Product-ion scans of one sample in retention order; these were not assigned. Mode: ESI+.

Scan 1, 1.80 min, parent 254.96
vs over 50% at m/z 234.95, 216.94, 198.93.
s 15 to 50% at m/z 236.95, 235.96, 234.99, 230.93, 229.39, 218.94, 208.92, 203.91, 200.91, 199.93, 186.94, 180.97, 180.92, 177.90, 176.98, 166.00, 162.97, 138.60, 135.94, 125.54, 122.95, 116.37, 115.37, 107.70, 52.08.

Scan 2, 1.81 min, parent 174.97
vs over 50% at m/z 174.97, 158.96, 156.96.
s 15 to 50% at m/z 175.05, 170.96, 168.97, 156.98, 152.95, 147.12, 142.98, 140.96, 138.95, 138.93, 137.58, 134.94, 133.98, 131.96, 122.96, 122.95, 120.94, 119.57, 116.94, 115.05, 109.71, 89.95, 87.91, 64.10, 50.86.

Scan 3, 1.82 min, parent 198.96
vs over 50% at m/z 176.98, 174.97, 158.97, 156.96, 140.96, 139.95, 138.95.
s 15 to 50% at m/z 182.96, 175.97, 170.95, 165.25, 162.90, 154.04, 152.94, 150.97, 142.98, 142.27, 138.99, 134.95, 133.99, 122.95, 122.88, 122.03, 120.96, 118.17, 114.00, 76.88, 54.78.

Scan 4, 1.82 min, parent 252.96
vs over 50% at m/z 234.95, 198.93.
s 15 to 50% at m/z 252.95, 236.95, 234.99, 233.92, 230.93, 219.94, 218.94, 216.94, 208.94, 203.93, 198.36, 194.92, 193.94, 185.92, 180.92, 164.98, 160.91, 158.92, 154.94, 153.98, 150.13, 120.95, 115.01, 105.97, 97.00, 78.68.

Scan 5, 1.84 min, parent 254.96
vs over 50% at m/z 234.95, 216.94, 198.93.
s 15 to 50% at m/z 254.96, 252.95, 236.95, 235.95, 218.94, 209.92, 208.92, 203.90, 199.93, 194.91, 189.93, 182.92, 179.93, 167.92, 166.96, 161.06, 151.98, 146.90, 138.96, 123.01, 102.84, 100.12, 79.22, 78.40, 57.39.

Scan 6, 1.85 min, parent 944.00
vs over 50% at m/z 943.98.
s 15 to 50% at m/z 901.99, 852.24, 795.59, 779.14, 480.49, 424.50, 404.48, 348.45, 73.51.
m 4 to 15% at m/z 944.13, 926.74, 920.91, 903.95, 902.70, 900.63, 886.98, 877.65, 844.77, 787.39, 774.69, 770.94, 566.93, 350.24, 348.49.
w up to 4% at m/z 721.86.

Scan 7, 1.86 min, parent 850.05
vs over 50% at m/z 808.00.
s 15 to 50% at m/z 809.01, 451.95.
m 4 to 15% at m/z 810.00, 808.40, 796.82, 743.67, 698.64, 689.36, 676.04, 675.99, 671.29, 609.01, 566.99, 563.94, 541.33, 523.96, 471.97, 441.32, 372.98, 355.80, 319.93, 309.96, 268.99, 227.01, 174.02, 171.65, 153.99.

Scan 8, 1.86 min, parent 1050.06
vs over 50% at m/z 129.05.
s 15 to 50% at m/z 1005.96, 842.55, 764.62, 724.72, 666.49, 511.63, 339.50, 130.08, 130.06, 127.27, 114.10, 56.00, 47.08.
m 4 to 15% at m/z 1007.05, 1005.99, 957.23, 944.05, 943.96, 915.57, 910.04, 863.93, 822.65, 677.97, 481.78, 149.27, 147.22, 80.94.

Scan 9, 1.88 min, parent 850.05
vs over 50% at m/z 808.00.
s 15 to 50% at m/z 809.34, 809.01, 796.36, 756.90, 747.42, 697.00, 694.00, 676.00, 675.96, 643.74, 611.58, 603.94, 575.99, 563.97, 544.01, 520.80, 471.96, 451.95, 351.44, 342.00, 320.91, 319.94, 269.95, 264.33, 254.96, 236.96, 213.74.

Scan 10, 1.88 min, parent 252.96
vs over 50% at m/z 234.95, 216.94, 198.93.
s 15 to 50% at m/z 252.97, 252.94, 235.95, 231.93, 217.94, 213.93, 200.94, 198.97, 198.90, 191.95, 191.61, 181.91, 180.92, 175.81, 171.76, 163.96, 156.98, 152.95, 149.91, 143.66, 120.96, 116.93, 101.20, 98.11, 80.90.

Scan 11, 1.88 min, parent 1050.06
vs over 50% at m/z 129.05.
s 15 to 50% at m/z 1005.96, 968.06, 929.44, 881.97, 129.08, 126.03, 114.88, 77.85.
m 4 to 15% at m/z 1011.91, 1006.94, 943.98, 924.14, 923.76, 895.98, 550.39, 297.98, 143.79, 131.14, 126.05, 114.09.

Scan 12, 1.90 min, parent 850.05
vs over 50% at m/z 808.00.
s 15 to 50% at m/z 809.00, 720.68, 716.69, 693.99, 681.33, 675.98, 634.74, 583.98, 577.62, 564.90, 563.97, 485.93, 456.35, 454.78, 411.92, 391.93, 388.96, 384.84, 383.94, 368.97, 360.92, 339.94, 319.92, 289.97, 245.94, 175.99, 151.00.

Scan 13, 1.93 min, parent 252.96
vs over 50% at m/z 236.95, 234.95, 218.94, 216.93, 198.93.
s 15 to 50% at m/z 252.96, 235.95, 217.94, 216.95, 209.93, 208.95, 208.92, 200.92, 196.90, 195.92, 188.98, 184.91, 180.92, 178.93, 164.93, 163.96, 156.97, 138.97, 138.02, 97.63, 89.58, 78.29, 58.69.

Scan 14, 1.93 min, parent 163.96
vs over 50% at m/z 133.98, 106.96.
s 15 to 50% at m/z 163.96, 156.96, 152.96, 143.48, 142.99, 134.94, 132.94, 124.98, 122.02, 120.94, 115.97, 113.49, 103.06, 97.96, 88.95, 80.40.
m 4 to 15% at m/z 145.96, 143.24, 135.51, 134.64, 115.07, 107.08.

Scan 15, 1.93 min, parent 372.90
vs over 50% at m/z 354.88, 336.86, 318.86.
s 15 to 50% at m/z 372.88, 370.80, 356.88, 355.88, 351.88, 338.91, 338.88, 337.87, 328.82, 326.86, 318.94, 287.87, 277.09, 276.90, 272.90, 271.37, 263.13, 256.90, 256.00, 214.05, 185.92, 163.99, 154.93, 111.01, 45.92.

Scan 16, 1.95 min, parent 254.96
vs over 50% at m/z 234.95, 198.93.
s 15 to 50% at m/z 239.94, 216.94, 208.94, 65.95.
m 4 to 15% at m/z 252.96, 252.94, 235.94, 218.93, 218.89, 213.92, 202.92, 201.92, 200.92, 194.91, 192.97, 183.91, 174.97, 168.12, 149.91, 139.96, 138.97, 125.04, 114.11, 110.51, 97.99, 72.48.

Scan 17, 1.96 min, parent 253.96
vs over 50% at m/z 234.95, 216.94, 198.93.
s 15 to 50% at m/z 253.96, 235.23, 235.06, 234.98, 218.93, 212.92, 211.94, 208.93, 200.93, 200.18, 199.93, 194.95, 194.12, 192.97, 185.89, 182.03, 180.94, 176.94, 173.94, 173.56, 172.40, 147.96, 146.94, 130.03, 128.06.

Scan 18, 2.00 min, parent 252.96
vs over 50% at m/z 234.95, 216.94, 198.93.
s 15 to 50% at m/z 252.95, 236.95, 220.91, 217.94, 217.93, 208.93, 203.91, 200.95, 199.91, 188.67, 182.93, 182.91, 178.91, 178.50, 175.55, 158.83, 155.97, 140.91, 138.95, 120.96, 107.35, 87.99, 85.67, 72.40, 57.15.

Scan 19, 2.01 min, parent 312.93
vs over 50% at m/z 294.91, 276.91, 258.90.
s 15 to 50% at m/z 296.92, 290.89, 288.89, 278.97, 277.90, 268.89, 261.91, 260.92, 259.56, 250.95, 238.90, 236.86, 224.43, 209.01, 205.07, 183.05, 180.10, 171.63, 161.96, 146.85, 128.44, 105.07, 100.63, 48.42.
m 4 to 15% at m/z 147.96.

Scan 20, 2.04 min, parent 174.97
vs over 50% at m/z 174.97, 156.96, 138.95.
s 15 to 50% at m/z 173.13, 163.96, 157.97, 153.36, 142.98, 139.00, 134.94, 133.98, 127.03, 126.97, 124.98, 121.06, 120.95, 116.93, 116.47, 115.97, 107.97, 105.97, 104.95, 97.95, 87.48, 78.97, 76.11, 63.44.
m 4 to 15% at m/z 110.99.

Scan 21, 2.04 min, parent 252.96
vs over 50% at m/z 234.95, 198.93.
s 15 to 50% at m/z 252.95, 236.96, 235.95, 223.46, 218.92, 216.93, 214.92, 208.93, 206.43, 205.77, 202.36, 199.93, 192.93, 191.95, 174.99, 171.69, 171.20, 169.93, 168.93, 164.07, 156.98, 150.92, 102.50, 100.12, 88.55, 67.99.

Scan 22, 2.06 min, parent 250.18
vs over 50% at m/z 234.95, 216.93, 198.93.
s 15 to 50% at m/z 232.94, 216.97, 210.99, 209.95, 208.15, 200.42, 194.98, 180.92, 176.95, 168.93, 148.99, 140.96, 85.67, 81.86.
m 4 to 15% at m/z 230.94, 215.02, 213.92, 208.92, 194.90, 191.92, 166.41, 162.96, 145.03, 132.91, 73.50.

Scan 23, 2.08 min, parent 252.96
vs over 50% at m/z 234.95, 216.94, 198.93.
s 15 to 50% at m/z 252.96, 248.94, 241.10, 239.07, 236.94, 235.95, 200.93, 186.93, 183.91, 181.92, 171.00, 165.90, 111.48, 64.09, 61.01.
m 4 to 15% at m/z 222.42, 194.91, 183.44, 168.92, 162.95, 158.93, 156.97, 149.91, 70.01, 46.61.

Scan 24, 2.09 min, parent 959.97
vs over 50% at m/z 957.99, 689.72, 688.89, 677.98, 650.18.
s 15 to 50% at m/z 915.97, 902.02, 901.96, 874.32, 868.93, 826.95, 825.97, 790.00, 756.64, 714.98, 713.95, 693.90, 662.24, 601.94, 579.94, 558.76, 491.92, 469.93, 327.47.
m 4 to 15% at m/z 959.92, 278.33.

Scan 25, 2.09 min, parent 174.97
vs over 50% at m/z 174.97.
s 15 to 50% at m/z 175.02, 158.97, 157.96, 156.96, 155.35, 149.53, 145.38, 142.98, 139.96, 138.95, 134.94, 133.98, 125.03, 122.94, 120.18, 98.03, 79.55, 67.64, 64.51, 57.49.
m 4 to 15% at m/z 140.80, 139.00, 128.96, 120.95, 116.98, 111.23, 106.96.

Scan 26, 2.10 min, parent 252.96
vs over 50% at m/z 252.96, 234.95, 216.94, 198.93.
s 15 to 50% at m/z 236.95, 235.94, 217.94, 213.08, 206.42, 200.95, 200.93, 185.60, 183.91, 182.93, 180.95, 174.48, 170.97, 165.48, 163.04, 142.99, 132.91, 116.93, 104.53, 103.07, 98.63, 89.42, 60.15, 48.30.

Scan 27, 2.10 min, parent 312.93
vs over 50% at m/z 276.91.
s 15 to 50% at m/z 312.93, 297.90, 296.92, 295.91, 294.91, 293.05, 288.92, 278.89, 277.91, 277.39, 276.95, 260.93, 258.93, 258.90, 247.15, 245.89, 229.92, 225.09, 214.92, 208.97, 176.94, 170.97, 167.46, 159.92, 113.16, 98.39, 78.63.

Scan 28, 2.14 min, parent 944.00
vs over 50% at m/z 943.98.
s 15 to 50% at m/z 907.31, 901.97, 707.64, 698.92, 670.04, 510.51, 498.49, 473.83, 458.16, 386.48, 339.51, 322.94, 270.88, 149.95.
m 4 to 15% at m/z 944.14, 929.01, 900.00, 816.76, 805.00, 700.72, 356.91.

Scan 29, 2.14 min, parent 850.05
vs over 50% at m/z 808.01.
s 15 to 50% at m/z 817.66, 809.01, 808.09, 790.98, 714.02, 695.97, 676.99, 675.99, 675.95, 635.97, 627.96, 611.13, 601.29, 600.26, 551.47, 532.74, 524.94, 495.96, 432.92, 328.40, 320.91, 274.92, 246.92, 238.95, 234.97, 148.99.
m 4 to 15% at m/z 451.95.

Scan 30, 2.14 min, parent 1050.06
vs over 50% at m/z 129.05.
s 15 to 50% at m/z 1006.00, 1005.72, 995.93, 944.01, 908.92, 908.67, 864.78, 856.65, 849.31, 789.98, 668.79, 495.82, 396.05, 199.09, 131.06, 94.73.
m 4 to 15% at m/z 1010.02, 1007.97, 1006.96, 1005.94, 923.68, 697.98, 429.87, 129.78, 129.68, 117.12, 81.11.

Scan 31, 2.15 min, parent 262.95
vs over 50% at m/z 216.93, 200.95.
s 15 to 50% at m/z 262.96, 236.95, 234.95, 233.96, 229.02, 228.89, 221.07, 218.95, 217.94, 214.95, 210.89, 208.92, 208.88, 204.45, 201.01, 200.92, 200.61, 198.93, 160.93, 155.22, 135.94, 101.88, 96.93, 85.45, 67.54, 48.53.

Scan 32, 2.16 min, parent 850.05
vs over 50% at m/z 808.01.
s 15 to 50% at m/z 809.00, 807.19, 675.96, 491.46, 482.58, 468.83, 411.98, 339.95, 267.99, 175.98.
m 4 to 15% at m/z 785.07, 721.70, 677.98, 676.11, 655.97, 635.31, 612.04, 583.95, 523.95, 431.93, 359.95, 355.12, 347.06, 248.91, 247.92, 212.72, 155.98.

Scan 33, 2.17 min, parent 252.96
vs over 50% at m/z 234.95, 216.93, 198.93.
s 15 to 50% at m/z 252.95, 239.07, 235.95, 235.00, 222.94, 213.42, 208.94, 197.95, 195.93, 188.92, 180.92, 160.91, 157.85, 132.92, 86.48, 68.59.
m 4 to 15% at m/z 209.95, 197.59, 197.09, 195.91, 183.92, 157.06, 150.93, 141.01, 79.35.

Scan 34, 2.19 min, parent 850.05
vs over 50% at m/z 808.00.
s 15 to 50% at m/z 850.03, 810.01, 809.00, 808.10, 805.52, 677.98, 675.98, 667.24, 657.44, 656.97, 656.01, 644.25, 563.94, 524.97, 496.43, 453.93, 368.97, 360.95, 216.96, 187.04, 185.95, 175.99, 131.33.
m 4 to 15% at m/z 648.70, 543.95, 431.95, 153.99.

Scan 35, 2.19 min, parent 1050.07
vs over 50% at m/z 129.06.
s 15 to 50% at m/z 1038.96, 1023.98, 1007.06, 944.00, 913.07, 904.73, 876.62, 841.75, 790.02, 621.97, 607.82, 133.04, 130.06, 128.92, 127.10, 126.02, 90.90, 77.14.
m 4 to 15% at m/z 944.19, 940.55, 894.34, 866.62, 824.27, 734.82, 468.61, 129.36, 128.83.

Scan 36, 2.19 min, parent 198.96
vs over 50% at m/z 174.98, 156.97, 140.96, 138.96.
s 15 to 50% at m/z 199.14, 176.97, 175.97, 168.97, 162.94, 159.98, 156.99, 150.96, 150.91, 142.95, 141.02, 137.96, 134.09, 128.95, 123.94, 123.04, 122.96, 121.95, 120.96, 120.12, 116.93, 110.98, 106.99, 100.45.

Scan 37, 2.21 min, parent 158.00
vs over 50% at m/z 134.48, 133.98, 124.97.
s 15 to 50% at m/z 152.95, 143.98, 142.98, 138.96, 134.94, 120.94, 117.93, 116.98, 116.93, 116.46, 115.97, 107.96, 99.01, 97.97, 88.95, 86.96, 83.84, 76.31, 71.91, 54.12.
m 4 to 15% at m/z 122.95, 120.92, 116.49, 114.81, 109.77.

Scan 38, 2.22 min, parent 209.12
vs over 50% at m/z 194.91, 184.46, 174.98, 167.21, 165.05, 156.97, 154.10, 143.03, 142.98, 141.09, 133.98, 124.98, 115.97, 106.96.
s 15 to 50% at m/z 177.97, 175.98, 173.01, 168.96, 168.93, 166.96, 165.47, 150.97, 138.97, 135.94, 116.93, 107.66, 104.96, 59.51.

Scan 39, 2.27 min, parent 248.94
vs over 50% at m/z 232.94, 221.93, 191.94, 174.98, 173.93, 166.50, 152.95, 139.11.
s 15 to 50% at m/z 234.95, 222.13, 212.91, 194.92, 194.90, 168.92, 155.01, 154.96, 151.01, 128.98, 69.98.

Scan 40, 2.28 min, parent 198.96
vs over 50% at m/z 174.97, 156.96, 120.96.
s 15 to 50% at m/z 182.47, 176.98, 175.98, 161.02, 158.97, 143.48, 140.96, 139.95, 138.95, 134.94, 132.91, 131.98, 130.94, 128.04, 116.93, 115.46, 107.09, 101.01, 97.96, 92.81, 86.06, 77.24, 73.30, 52.10, 48.67.

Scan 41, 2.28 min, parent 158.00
vs over 50% at m/z 142.99, 133.98.
s 15 to 50% at m/z 143.98, 143.00, 138.95, 134.97, 134.94, 133.99, 124.99, 124.97, 124.91, 118.93, 116.94, 116.83, 115.97, 107.46, 106.96, 82.57.
m 4 to 15% at m/z 143.08, 125.47, 116.43, 97.95.

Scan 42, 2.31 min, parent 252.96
vs over 50% at m/z 234.95, 216.93, 198.93.
s 15 to 50% at m/z 252.96, 238.94, 236.94, 235.96, 233.91, 216.76, 212.91, 208.92, 203.94, 200.93, 196.92, 194.92, 193.95, 180.91, 160.90, 158.93, 151.89, 149.91, 147.41, 140.57, 139.01, 104.96, 103.82, 75.96, 58.88.

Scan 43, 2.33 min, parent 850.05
vs over 50% at m/z 808.00.
s 15 to 50% at m/z 809.00, 676.00, 675.96, 655.97, 544.00, 542.94, 523.96, 432.92, 405.43, 384.98, 337.96, 317.95.
m 4 to 15% at m/z 807.68, 654.74, 628.11, 583.96, 554.01, 482.72, 471.94, 450.83, 428.86, 319.93, 284.21, 278.81, 245.93, 216.95, 170.70.

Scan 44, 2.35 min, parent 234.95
vs over 50% at m/z 234.95, 216.94, 198.93, 195.41, 192.96, 178.92, 164.46, 156.97.
s 15 to 50% at m/z 216.81, 196.93, 192.91, 186.93, 184.87, 168.93, 167.91, 160.93, 160.91, 154.59, 150.92, 146.91, 143.95, 142.98, 140.98, 138.16, 134.95, 133.93, 125.40, 114.96.

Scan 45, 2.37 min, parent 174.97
vs over 50% at m/z 174.97, 156.96, 138.95.
s 15 to 50% at m/z 158.96, 154.98, 153.95, 152.98, 152.96, 140.96, 139.95, 134.97, 134.94, 133.98, 130.06, 122.95, 120.92, 119.09, 114.48, 108.11, 106.97, 104.56, 97.96, 84.97, 77.50, 66.21, 61.04, 59.69, 57.94.

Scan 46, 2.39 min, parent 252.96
vs over 50% at m/z 234.95, 216.94.
s 15 to 50% at m/z 252.96, 236.95, 235.95, 234.56, 232.93, 218.94, 209.93, 208.97, 208.93, 201.05, 200.93, 198.93, 193.90, 183.03, 181.66, 180.96, 180.92, 150.94, 139.03, 120.95, 79.19, 78.07, 72.71, 66.33, 58.83, 48.74.

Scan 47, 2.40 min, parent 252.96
vs over 50% at m/z 234.95, 216.94.
s 15 to 50% at m/z 236.95, 234.99, 233.35, 230.92, 218.94, 210.93, 205.91, 201.92, 200.94, 199.92, 198.96, 198.93, 194.91, 180.92, 179.32, 166.91, 159.78, 151.15, 138.98, 138.36, 131.52, 118.94, 107.24, 88.99, 68.62, 56.98.

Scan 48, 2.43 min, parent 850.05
vs over 50% at m/z 808.00.
s 15 to 50% at m/z 809.00, 561.34, 295.31, 247.02.
m 4 to 15% at m/z 808.12, 695.98, 693.97, 678.96, 655.98, 601.60, 584.06, 563.97, 543.98, 523.97, 454.94, 453.97, 359.93, 355.96, 342.93, 300.94, 299.93, 267.00, 244.92, 178.09, 175.99, 161.03, 155.98.

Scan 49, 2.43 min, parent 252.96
vs over 50% at m/z 234.95, 216.93, 198.93.
s 15 to 50% at m/z 252.96, 236.95, 235.95, 223.93, 221.97, 217.93, 213.92, 212.09, 200.93, 199.93, 185.90, 180.92, 167.92, 143.54, 119.09, 115.97, 111.40, 99.66, 49.20.
m 4 to 15% at m/z 218.94, 194.95, 154.01, 115.26, 112.78, 50.72.

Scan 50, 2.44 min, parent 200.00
vs over 50% at m/z 158.97, 156.96, 120.96.
s 15 to 50% at m/z 192.99, 184.97, 180.92, 176.98, 175.97, 174.97, 167.96, 157.96, 152.95, 145.07, 140.96, 139.19, 138.95, 135.95, 134.94, 134.00, 131.98, 129.73, 124.74, 122.95, 116.93, 115.98, 113.99, 106.99, 73.96.

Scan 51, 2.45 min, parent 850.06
vs over 50% at m/z 808.00.
s 15 to 50% at m/z 850.02, 809.00, 805.21, 794.25, 770.60, 765.96, 713.09, 676.99, 676.02, 635.96, 583.99, 567.87, 563.96, 523.96, 471.96, 456.95, 451.95, 431.97, 431.94, 429.95, 412.88, 411.96, 339.95, 329.97, 190.36, 76.39.
m 4 to 15% at m/z 452.95.

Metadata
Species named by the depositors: Actinomyces
MS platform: maXis
Study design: Fractions of extracts from 39 marine-derived actinomycete bacterial strains were analysed by LC-MS for natural product discovery. Solvent blanks are interspersed between samples. No experimental comparison is designed.
Dataset: ICBG Stuffs Upload
